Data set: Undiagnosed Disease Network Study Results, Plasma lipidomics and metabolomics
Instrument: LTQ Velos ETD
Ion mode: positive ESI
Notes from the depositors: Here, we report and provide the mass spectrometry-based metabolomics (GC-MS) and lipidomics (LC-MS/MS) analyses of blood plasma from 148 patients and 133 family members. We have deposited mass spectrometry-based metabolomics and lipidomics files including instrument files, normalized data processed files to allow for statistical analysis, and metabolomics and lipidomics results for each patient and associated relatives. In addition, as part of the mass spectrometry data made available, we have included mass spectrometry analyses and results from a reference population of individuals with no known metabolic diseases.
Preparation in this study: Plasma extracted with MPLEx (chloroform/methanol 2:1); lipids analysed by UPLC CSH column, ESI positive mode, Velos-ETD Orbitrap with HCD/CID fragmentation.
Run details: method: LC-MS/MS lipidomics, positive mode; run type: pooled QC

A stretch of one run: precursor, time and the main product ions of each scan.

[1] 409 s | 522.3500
104.1068 = 406
105.1101 = 121
106.1106 = 11
124.9998 = 20
184.0734 = 999
185.0770 = 359
186.0777 = 212
258.1106 = 15
338.2781 = 11
339.2802 = 20
503.3336 = 30
504.3350 = 75
522.3454 = 158

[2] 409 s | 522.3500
184.0623 = 345
185.0521 = 126
186.0520 = 45
502.5958 = 53
503.3846 = 999
504.3274 = 635
505.0273 = 18

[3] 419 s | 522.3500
104.1067 = 456
105.1100 = 157
106.1105 = 17
124.9990 = 13
184.0733 = 999
185.0768 = 401
186.0777 = 273
339.2796 = 20
445.2575 = 11
461.2059 = 22
504.3349 = 120
522.3450 = 252

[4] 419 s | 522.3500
184.0716 = 205
185.0826 = 90
186.0527 = 51
461.2385 = 12
485.5650 = 10
502.4651 = 36
503.4514 = 197
504.4050 = 999

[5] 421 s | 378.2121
99.0132 = 521
111.0976 = 208
115.0637 = 375
123.0513 = 311
137.1664 = 161
141.0656 = 175
157.1273 = 425
195.1868 = 184
248.2309 = 250
318.3780 = 275
343.0457 = 365
359.2904 = 257
360.2634 = 999
361.2794 = 863

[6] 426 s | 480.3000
104.1027 = 20
337.2848 = 81
338.2790 = 269
339.3006 = 270
418.3540 = 20
419.2520 = 36
420.3160 = 16
460.3458 = 49
461.3240 = 728
462.2933 = 999
463.2602 = 34

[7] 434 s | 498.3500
104.1068 = 64
105.1102 = 19
184.0734 = 999
185.0770 = 365
186.0777 = 268
479.3331 = 15
480.3347 = 40
498.3455 = 55

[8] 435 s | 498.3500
124.9824 = 13
184.0786 = 915
185.0763 = 312
186.0719 = 85
479.3588 = 999
480.3824 = 400
481.3418 = 10

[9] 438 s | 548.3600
104.1068 = 352
105.1101 = 122
184.0734 = 999
185.0768 = 358
186.0773 = 184
221.0583 = 19
228.8112 = 18
265.2112 = 16
320.6956 = 15
443.9569 = 15
509.6794 = 17
529.3466 = 24
530.3523 = 71
548.3588 = 196

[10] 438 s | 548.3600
184.0652 = 314
185.0439 = 89
186.0929 = 23
528.4555 = 20
529.4067 = 999
530.3522 = 522
531.1989 = 18

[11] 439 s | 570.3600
184.0735 = 196
371.2058 = 29
509.3194 = 17
510.3045 = 114
511.3258 = 40
552.3986 = 999
553.4130 = 235

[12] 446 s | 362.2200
97.0671 = 133
99.0846 = 183
101.1177 = 93
111.1210 = 80
113.0265 = 104
123.0404 = 91
132.1596 = 70
141.1350 = 63
157.1743 = 107
260.2430 = 72
327.2516 = 88
343.3352 = 88
344.2794 = 237
345.1599 = 999

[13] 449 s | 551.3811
104.1069 = 12
146.9819 = 969
272.2965 = 10
346.3335 = 569
368.3154 = 61
491.3021 = 13
492.3080 = 999
551.3818 = 209

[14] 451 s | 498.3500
104.1068 = 384
105.1101 = 115
124.9998 = 18
184.0734 = 999
185.0769 = 331
186.0776 = 171
258.1099 = 10
314.2771 = 20
315.2794 = 15
479.3333 = 43
480.3354 = 51
498.3457 = 93

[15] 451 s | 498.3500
104.1183 = 59
105.1042 = 23
184.0826 = 263
185.0753 = 78
479.3766 = 999
480.2886 = 163

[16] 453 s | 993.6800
104.1069 = 636
105.1101 = 115
124.9998 = 24
184.0735 = 999
185.0770 = 195
186.0777 = 71
258.1105 = 30
313.2743 = 17
478.3298 = 80
479.3326 = 116
480.3353 = 69
496.3406 = 421
497.3438 = 640
498.3456 = 418

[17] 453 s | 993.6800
478.3970 = 135
479.3827 = 168
480.3497 = 74
496.4222 = 763
497.3876 = 999
498.3569 = 455
510.4088 = 52
511.4222 = 67
512.3917 = 31
599.5440 = 215
600.4924 = 357
601.4688 = 212
934.7044 = 11
975.8051 = 11

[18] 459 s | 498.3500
104.1068 = 397
105.1101 = 130
106.1102 = 11
124.9997 = 18
184.0733 = 999
185.0769 = 332
186.0776 = 195
258.1090 = 12
313.2744 = 11
314.2771 = 19
315.2792 = 16
479.3315 = 35
480.3356 = 65
498.3455 = 105

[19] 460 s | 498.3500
104.1128 = 72
105.1177 = 27
184.0775 = 331
185.0889 = 116
186.0721 = 35
479.3709 = 999
480.3795 = 537

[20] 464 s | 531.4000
104.1068 = 411
105.1101 = 122
124.9999 = 14
184.0733 = 999
185.0768 = 334
186.0777 = 182
258.1100 = 16
347.3356 = 15
348.3399 = 23
512.3917 = 66
513.3948 = 102
531.4048 = 207

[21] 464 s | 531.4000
184.0689 = 247
185.0772 = 78
186.1046 = 22
512.4475 = 999
513.4492 = 369

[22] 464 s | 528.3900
104.1068 = 409
184.0733 = 999
258.1105 = 18
345.3268 = 19
510.3824 = 108
528.3931 = 381

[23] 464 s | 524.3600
104.1068 = 384
105.1101 = 114
106.1107 = 12
124.9995 = 17
184.0734 = 999
185.0770 = 340
186.0777 = 196
340.2926 = 12
341.2952 = 15
505.3492 = 52
506.3514 = 74
524.3624 = 141

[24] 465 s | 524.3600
184.1093 = 239
185.0676 = 70
505.3992 = 999
506.2978 = 166

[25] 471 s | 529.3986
125.0050 = 11
184.0284 = 459
185.0474 = 63
511.4480 = 777
512.3886 = 999
513.4080 = 11

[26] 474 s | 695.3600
307.3216 = 244
451.2323 = 248
453.1321 = 321
465.2182 = 243
523.4135 = 181
565.2896 = 333
621.4132 = 230
637.4388 = 239
656.7996 = 262
658.7200 = 337
676.7070 = 168
677.5900 = 364
678.4435 = 407
686.7280 = 999

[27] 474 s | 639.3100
337.0237 = 37
338.0269 = 37
393.0865 = 58
394.0897 = 101
395.0917 = 76
470.1194 = 26
471.1230 = 32
525.1813 = 39
526.1839 = 202
527.1865 = 302
581.2443 = 32
582.2458 = 377
583.2488 = 999
639.3117 = 146

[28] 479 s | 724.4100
549.4611 = 328
581.5614 = 340
594.3998 = 461
637.4246 = 375
638.4849 = 336
663.4459 = 513
665.5893 = 537
666.5700 = 457
675.6960 = 368
689.5213 = 449
690.5854 = 464
705.6708 = 532
706.7184 = 999
707.6115 = 972

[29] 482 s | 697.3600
309.3860 = 120
311.3215 = 247
381.2701 = 134
437.4276 = 126
567.3839 = 324
609.4497 = 154
636.4808 = 245
637.3744 = 999
638.4545 = 280
639.6337 = 157
659.3380 = 201
678.5624 = 155
679.4906 = 848
680.5011 = 402

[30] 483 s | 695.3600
291.1049 = 407
293.2885 = 317
422.8914 = 358
465.3102 = 482
481.3898 = 366
505.5370 = 339
548.5599 = 319
565.3560 = 320
634.4103 = 515
635.4764 = 478
637.3956 = 355
677.6002 = 999
678.5549 = 911
686.8716 = 347
